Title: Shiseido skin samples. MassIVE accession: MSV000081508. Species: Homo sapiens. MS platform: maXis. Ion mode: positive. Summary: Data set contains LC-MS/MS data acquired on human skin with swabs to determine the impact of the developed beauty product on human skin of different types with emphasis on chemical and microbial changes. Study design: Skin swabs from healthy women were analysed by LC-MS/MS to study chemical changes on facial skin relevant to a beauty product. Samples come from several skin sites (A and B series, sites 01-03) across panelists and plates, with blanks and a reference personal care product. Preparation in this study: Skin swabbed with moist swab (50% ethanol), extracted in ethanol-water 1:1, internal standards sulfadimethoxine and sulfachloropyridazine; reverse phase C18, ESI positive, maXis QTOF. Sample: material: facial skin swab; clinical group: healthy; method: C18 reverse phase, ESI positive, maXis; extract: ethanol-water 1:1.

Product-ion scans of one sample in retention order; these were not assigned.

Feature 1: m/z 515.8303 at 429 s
MAJOR [>25%]: 513.3564	255.2292	85.1035
MODERATE [5-25%]: 507.5292	499.2864	457.3119	438.7486	435.3749	435.3434	429.2958	387.2521	353.2185	345.2329	327.2106	325.2054	325.1319	312.1444	311.2875	275.1966	275.1684	256.2297	248.1234	225.1045	177.1412	177.1170	84.0862

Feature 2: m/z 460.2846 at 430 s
MAJOR [>25%]: 255.2291
MODERATE [5-25%]: 458.4428	458.3611	457.7860	457.3638	457.2966	435.8417	425.3392	420.2214	415.2729	392.3615	389.2625	377.2215	376.3972	371.2268	369.2776	351.2065	320.1970	261.1235	256.2446	211.2026	187.0944	177.1121	167.0489	147.0997	133.0847	125.1331	89.0558

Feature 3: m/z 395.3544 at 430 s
MAJOR [>25%]: 393.3003	393.2090	381.2639	371.1662	334.1605	331.1462	329.2161	320.6521	317.1136	315.2948	304.8499	300.8799	293.1612	272.1303	255.2055	217.0381	161.1307	159.1112	157.1051	149.0243	145.0966	145.0747	144.0870	137.1291	133.0990	125.1319	85.0979
MODERATE [5-25%]: 213.1516

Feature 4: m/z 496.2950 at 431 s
MAJOR [>25%]: 255.2297
MODERATE [5-25%]: 493.8036	479.3741	477.1711	453.2601	435.3050	427.2674	407.8801	404.8033	383.3311	377.2188	369.2193	361.1939	354.2737	331.2106	276.1935	271.0631	256.2326	238.2544	224.2137	219.0625	211.2036	193.1500	191.0728	176.9881	131.0763
MINOR [<5%]: 463.3538

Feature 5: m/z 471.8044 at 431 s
MAJOR [>25%]: 255.2309
MODERATE [5-25%]: 256.2333	211.2075	177.1146	103.0739
MINOR [<5%]: 469.3424	469.2990	383.2751	353.2667	309.1986	277.1682	272.1651	261.0611	257.2396	255.2788	233.0702	225.1682	213.1022	155.1089	141.0889	111.1128	109.1077

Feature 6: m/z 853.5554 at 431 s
MAJOR [>25%]: 850.6313	849.6321	837.9991	809.0037	807.9970	785.2260	740.9691	697.3491	687.3071	634.2552	599.3085	598.7734	553.2329	497.2985	491.2473	479.2258	449.1998	439.2065	309.1931	295.1532	269.1755	254.9669	221.1507	218.1187	210.1169	199.0154	195.1052	143.1071

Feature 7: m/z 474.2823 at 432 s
MAJOR [>25%]: 255.2322	211.2040
MODERATE [5-25%]: 459.3801	457.3567	452.2723	397.1176	379.1646	362.1927	358.2190	347.1425	307.1578	301.1786	299.2604	295.8665	293.6936	272.8842	260.8807	256.2368	243.0871	235.1686	209.0280	175.1119	173.1315	147.1256	137.1373
MINOR [<5%]: 385.4300	336.2691	259.9154

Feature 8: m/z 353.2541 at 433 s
MAJOR [>25%]: 335.2356	332.3002	332.1238	331.3038	329.7702	320.8290	313.2155	311.1785	305.0699	293.1655	247.0890	234.0789	197.1009	165.0825	106.9483	105.0667	100.0602
MODERATE [5-25%]: 351.2072	349.7920	349.3800	349.3445	349.3071

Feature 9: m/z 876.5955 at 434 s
MAJOR [>25%]: 255.2297
MODERATE [5-25%]: 785.2432	769.1192	763.8722	715.3970	689.3790	599.3655	598.2999	587.5053	587.3547	575.3570	570.3339	568.6599	554.2653	553.8091	552.7967	541.3651	523.2109	393.2244	311.3071	311.1705	299.2615	256.2406	249.0184	217.1341	184.0688	133.0860	96.0851

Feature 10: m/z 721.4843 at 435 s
MAJOR [>25%]: 718.4716	705.4570	705.2698	685.8530	678.4584	661.2756	626.4974	612.7541	585.3914	571.1825	539.0714	518.2845	508.1418	507.1963	462.2243	427.2549	425.1783	421.1929	406.1522	394.2694	391.9631	389.9598	344.1952	333.0392	255.2328	227.1267	205.0605	202.1231

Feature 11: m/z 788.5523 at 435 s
MAJOR [>25%]: 255.2314
MODERATE [5-25%]: 256.2327	103.0741
MINOR [<5%]: 299.2572	257.2394	160.1037	147.1045

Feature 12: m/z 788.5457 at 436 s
MAJOR [>25%]: 255.2314
MODERATE [5-25%]: 256.2360	103.0730
MINOR [<5%]: 283.2626	253.2276	190.1271	147.1028
